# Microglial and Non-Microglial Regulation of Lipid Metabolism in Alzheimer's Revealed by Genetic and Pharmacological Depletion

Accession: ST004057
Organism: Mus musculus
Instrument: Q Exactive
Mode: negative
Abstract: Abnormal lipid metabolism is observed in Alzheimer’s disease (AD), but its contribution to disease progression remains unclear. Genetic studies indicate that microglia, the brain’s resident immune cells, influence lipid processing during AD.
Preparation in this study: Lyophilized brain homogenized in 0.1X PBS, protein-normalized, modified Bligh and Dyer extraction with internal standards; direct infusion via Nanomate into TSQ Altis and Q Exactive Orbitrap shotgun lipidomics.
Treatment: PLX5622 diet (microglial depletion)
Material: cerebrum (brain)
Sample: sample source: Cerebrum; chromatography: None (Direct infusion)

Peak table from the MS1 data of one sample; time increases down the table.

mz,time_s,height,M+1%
795.569,201,7.4e3,-
827.941,201,7.1e3,-
902.951,202,7.0e3,-
565.115,204,8.5e3,-
800.498,204,7.4e3,-
606.250,204,6.8e3,-
856.466,204,6.8e3,-
658.443,204,6.0e3,-
702.962,204,8.0e3,-
821.564,205,1.1e4,-
657.532,205,1.3e4,-
654.288,205,1.2e4,-
754.440,205,9.5e3,-
704.303,205,8.4e3,-
782.488,206,1.4e4,-
696.335,206,1.0e4,-
861.639,206,1.0e4,-
621.354,206,9.3e3,-
887.607,206,8.4e3,-
720.937,206,8.3e3,-
980.518,206,1.2e4,-
954.924,206,1.1e4,-
950.508,206,1.0e4,-
818.951,206,9.0e3,-
890.929,206,8.9e3,-
784.503,207,1.1e4,-
575.442,207,1.0e4,-
792.527,207,8.9e3,-
697.356,207,8.0e3,-
637.311,207,7.9e3,-
780.528,207,1.2e4,-
588.954,207,1.0e4,-
696.263,208,1.4e4,-
626.296,208,8.6e3,-
655.303,208,8.4e3,-
784.985,208,1.5e4,-
723.978,208,1.3e4,-
993.924,208,1.1e4,-
728.009,208,9.7e3,-
944.419,209,1.2e4,-
660.446,209,1.1e4,-
818.486,209,1.0e4,-
846.556,209,8.6e3,-
629.489,209,8.5e3,-
766.568,209,1.5e4,-
767.427,209,1.3e4,-
841.499,209,1.3e4,-
693.522,209,1.2e4,-
972.770,209,1.2e4,-
598.495,209,1.2e4,-
895.438,209,1.2e4,-
824.572,209,1.2e4,-
994.526,209,1.2e4,-
674.555,209,1.1e4,-
819.531,209,1.0e4,-
960.786,209,9.4e3,-
615.521,209,9.3e3,-
688.947,210,9.2e3,-
627.451,210,7.0e3,-
604.965,210,1.4e4,-
734.953,210,1.1e4,-
566.236,210,1.0e4,-
658.443,210,8.9e3,-
571.109,210,7.4e3,-
888.848,210,6.9e3,-
584.962,211,1.2e4,-
786.945,211,1.1e4,-
554.968,211,8.8e3,-
821.564,211,8.5e3,-
874.835,212,9.1e3,-
764.342,213,1.2e4,-
686.951,213,8.3e3,-
788.941,213,7.4e3,-
552.221,213,6.4e3,-
980.517,214,6.3e3,-
720.937,214,1.1e4,-
636.332,214,1.0e4,-
809.935,214,1.0e4,-
744.951,214,9.7e3,-
754.955,214,9.6e3,-
873.841,214,5.8e3,-
565.115,215,7.4e3,-
777.358,215,1.0e4,-
697.356,215,9.2e3,-
617.945,216,1.3e4,-
740.940,216,1.2e4,-
925.923,216,1.2e4,-
821.514,216,1.2e4,-
797.530,216,9.8e3,-
702.962,216,9.1e3,-
772.985,216,8.9e3,-
589.213,216,8.8e3,-
819.487,216,8.7e3,-
807.547,216,8.6e3,-
843.548,216,8.1e3,-
634.946,216,7.3e3,-
654.961,216,1.1e4,-
661.272,216,9.7e3,-
696.263,216,8.4e3,-
603.100,216,8.1e3,-
671.511,216,8.1e3,-
656.941,216,6.3e3,-
842.588,219,1.4e4,-
807.498,219,1.3e4,-
954.839,219,1.3e4,-
894.941,219,1.3e4,-
743.540,219,1.2e4,-
758.531,219,1.2e4,-
747.476,219,1.2e4,-
838.538,219,1.2e4,-
892.615,220,1.1e4,-
704.302,220,9.9e3,-
552.221,220,8.9e3,-
843.529,220,8.2e3,-
758.932,220,1.3e4,-
693.442,220,1.3e4,-
854.494,220,1.3e4,-
902.951,220,1.1e4,-
890.929,220,1.1e4,-
956.920,220,9.6e3,-
674.948,220,8.0e3,-
858.925,221,1.5e4,-
809.935,221,1.4e4,-
780.528,221,1.1e4,-
874.835,221,8.0e3,-
697.356,222,8.4e3,-
925.923,223,1.2e4,-
900.207,223,8.4e3,-
863.608,223,7.1e3,-
767.517,223,7.8e3,-
637.311,225,9.4e3,-
856.465,225,9.1e3,-
892.615,225,8.3e3,-
793.360,225,7.3e3,-
840.508,226,9.0e3,-
652.966,226,8.8e3,-
567.949,226,8.4e3,-
955.588,226,7.2e3,-
869.563,226,6.2e3,-
812.539,227,1.3e4,-
717.524,227,8.9e3,-
589.213,227,8.1e3,-
713.271,227,6.9e3,-
799.485,227,8.7e3,-
792.526,228,1.2e4,-
818.485,228,1.1e4,-
800.498,228,1.1e4,-
605.227,228,9.6e3,-
924.455,228,9.6e3,-
989.775,228,9.1e3,-
797.530,228,8.6e3,-
892.531,228,8.2e3,-
660.539,228,7.8e3,-
644.556,228,7.6e3,-
754.440,228,7.5e3,-
762.518,228,7.3e3,-
858.467,228,7.2e3,-
644.384,228,7.1e3,-
869.514,228,1.5e4,-
960.786,228,1.2e4,-
784.502,228,1.1e4,-
598.495,228,9.1e3,-
843.548,228,8.7e3,-
654.962,228,8.6e3,-
626.296,228,7.9e3,-
575.442,229,1.2e4,-
865.427,229,1.2e4,-
629.489,229,1.1e4,-
918.439,229,9.1e3,-
925.577,231,1.1e4,-
661.272,231,9.9e3,-
753.394,231,7.5e3,-
704.303,231,6.9e3,-
836.618,231,6.9e3,-
641.294,231,8.6e3,-
585.236,231,7.8e3,-
975.918,232,1.1e4,-
554.952,233,8.3e3,-
565.115,233,7.7e3,-
827.941,233,6.9e3,-
699.495,234,1.4e4,-
784.547,234,1.2e4,-
813.544,234,1.1e4,-
726.499,234,9.6e3,-
784.484,234,8.1e3,-
708.935,234,6.9e3,-
724.985,234,1.1e4,-
627.451,234,8.6e3,-
986.913,234,8.5e3,-
761.949,234,7.3e3,-
660.539,234,6.7e3,-
773.490,235,9.7e3,93
818.485,235,8.0e3,-
863.655,235,6.5e3,-
869.951,237,7.2e3,-
656.941,238,6.8e3,-
